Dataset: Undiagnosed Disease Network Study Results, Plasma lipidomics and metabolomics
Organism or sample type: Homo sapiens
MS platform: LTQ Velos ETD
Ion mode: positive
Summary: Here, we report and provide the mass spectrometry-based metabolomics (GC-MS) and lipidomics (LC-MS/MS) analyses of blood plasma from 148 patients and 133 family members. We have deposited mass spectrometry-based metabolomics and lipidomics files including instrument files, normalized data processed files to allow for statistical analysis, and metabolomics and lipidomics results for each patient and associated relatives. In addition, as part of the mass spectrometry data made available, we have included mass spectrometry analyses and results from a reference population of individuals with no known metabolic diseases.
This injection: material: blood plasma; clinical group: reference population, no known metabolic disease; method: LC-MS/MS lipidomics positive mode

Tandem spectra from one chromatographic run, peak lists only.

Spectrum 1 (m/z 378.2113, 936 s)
360.272 100
369.404 87
361.279 81
99.084 61
123.063 45
157.118 38
359.446 33
113.094 32
111.140 32
343.197 31
248.185 29
318.111 27
141.144 26
332.261 16

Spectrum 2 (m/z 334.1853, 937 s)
317.287 100
316.296 97
171.139 35
101.065 31
97.095 31
215.155 30
167.052 28
115.079 27
149.149 25
113.101 21
169.133 20
299.182 17
157.111 14
123.129 14

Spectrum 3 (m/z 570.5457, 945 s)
272.338 100
225.215 51
553.487 46
328.371 19
552.472 10
149.138 8
135.123 8
271.340 7
514.542 6
535.362 6
371.349 6
123.157 5
172.221 5
311.307 4

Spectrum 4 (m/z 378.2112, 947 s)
360.312 100
361.213 85
115.142 60
157.107 56
97.079 51
318.280 41
111.140 35
113.127 34
141.141 28
343.315 27
248.220 27
123.137 26
359.376 21
142.127 18

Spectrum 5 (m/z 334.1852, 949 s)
317.198 100
316.211 73
101.047 39
97.112 34
99.093 30
215.213 28
171.167 27
157.172 27
113.066 24
299.174 23
149.065 22
169.175 21
115.134 18
109.078 14

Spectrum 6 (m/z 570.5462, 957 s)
225.248 100
254.319 42
328.393 31
496.596 25
514.524 21
553.521 15
135.168 15
137.121 11
207.228 9
151.194 7
163.163 7
172.209 7
158.201 7

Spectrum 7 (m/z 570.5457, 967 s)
272.322 100
225.231 47
328.392 17
496.540 15
135.090 8
553.524 5
123.100 4
163.179 4

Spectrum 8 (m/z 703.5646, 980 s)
184.041 100
185.036 24
684.639 11
685.633 7
186.090 5

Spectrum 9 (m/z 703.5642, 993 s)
184.096 100
185.074 25
685.648 12
186.084 8
684.700 7

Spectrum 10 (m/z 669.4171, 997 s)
611.467 100
651.459 68
283.212 66
311.323 63
539.296 50
312.310 40
581.366 39
609.436 31
652.415 29
425.198 28
481.270 23
367.241 23
595.341 20
469.366 18

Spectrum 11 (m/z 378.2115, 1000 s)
360.341 100
361.210 86
99.137 56
115.142 36
157.155 34
123.095 34
97.096 33
101.126 28
359.276 26
248.228 26
111.096 25
113.107 25
343.290 18
318.358 16

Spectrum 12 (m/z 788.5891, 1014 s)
184.073 100
262.252 12
502.329 7

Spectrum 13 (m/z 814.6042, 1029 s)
184.073 100
631.469 76
146.982 34
609.487 16
755.461 7
481.225 5
238.223 5
230.158 4
656.095 4

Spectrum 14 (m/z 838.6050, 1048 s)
653.618 100
780.681 24
778.643 13
838.605 9
502.333 6

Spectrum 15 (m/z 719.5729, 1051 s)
184.097 100
595.562 22
701.640 17

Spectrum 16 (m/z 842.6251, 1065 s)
804.717 100
784.709 43
805.712 34
783.728 16
782.711 6
502.408 5

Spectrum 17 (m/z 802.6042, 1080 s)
184.073 100
444.219 78
619.464 53
146.981 35
619.536 29
682.450 29
445.220 27
683.454 23
503.289 20
618.523 18
455.185 17
652.432 15
502.329 13
742.470 11

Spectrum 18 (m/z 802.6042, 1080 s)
744.661 100
743.604 26
742.651 16

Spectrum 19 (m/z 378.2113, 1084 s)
360.244 100
361.256 87
99.110 76
115.031 70
157.046 68
97.064 61
248.006 50
318.223 47
111.068 35
113.094 35
141.087 33
343.206 32
359.393 27
123.135 27

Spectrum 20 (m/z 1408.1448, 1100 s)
704.719 100
703.775 92
887.811 82
886.816 61
705.670 19
888.776 18
718.724 4

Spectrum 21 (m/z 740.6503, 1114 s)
184.027 100
185.067 21
599.553 14
710.909 12
722.759 10
721.721 7
186.074 5

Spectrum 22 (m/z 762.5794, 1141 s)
184.073 100
186.077 44
185.077 43
187.081 8

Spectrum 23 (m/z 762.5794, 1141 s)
184.097 100
186.056 44
185.051 41
187.076 8

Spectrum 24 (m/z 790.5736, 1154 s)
184.037 100
649.591 21
605.640 16
550.386 14
662.669 8
502.383 5

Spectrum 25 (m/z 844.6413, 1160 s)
184.073 100
661.507 64
146.982 50
623.503 25
601.519 24
502.328 21
822.530 21
639.526 14
660.505 11
600.305 11
343.194 10
785.505 9
504.344 9
763.464 9

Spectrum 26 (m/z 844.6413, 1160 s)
785.607 100
806.734 71
786.753 31
807.793 24
784.596 24
661.684 10
826.655 5

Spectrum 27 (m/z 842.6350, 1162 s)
659.499 100
184.073 37
146.981 33
637.519 13
783.495 11
395.289 5
365.165 4
376.829 4
596.521 4
236.201 4
206.808 4
657.015 4

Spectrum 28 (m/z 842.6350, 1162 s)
783.644 100
784.727 64
659.632 14
782.841 4

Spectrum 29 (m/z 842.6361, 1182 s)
784.833 100
783.694 61
184.063 14
782.673 8
701.713 4

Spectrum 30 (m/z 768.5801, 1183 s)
184.111 100
185.032 18
527.411 9
526.452 4
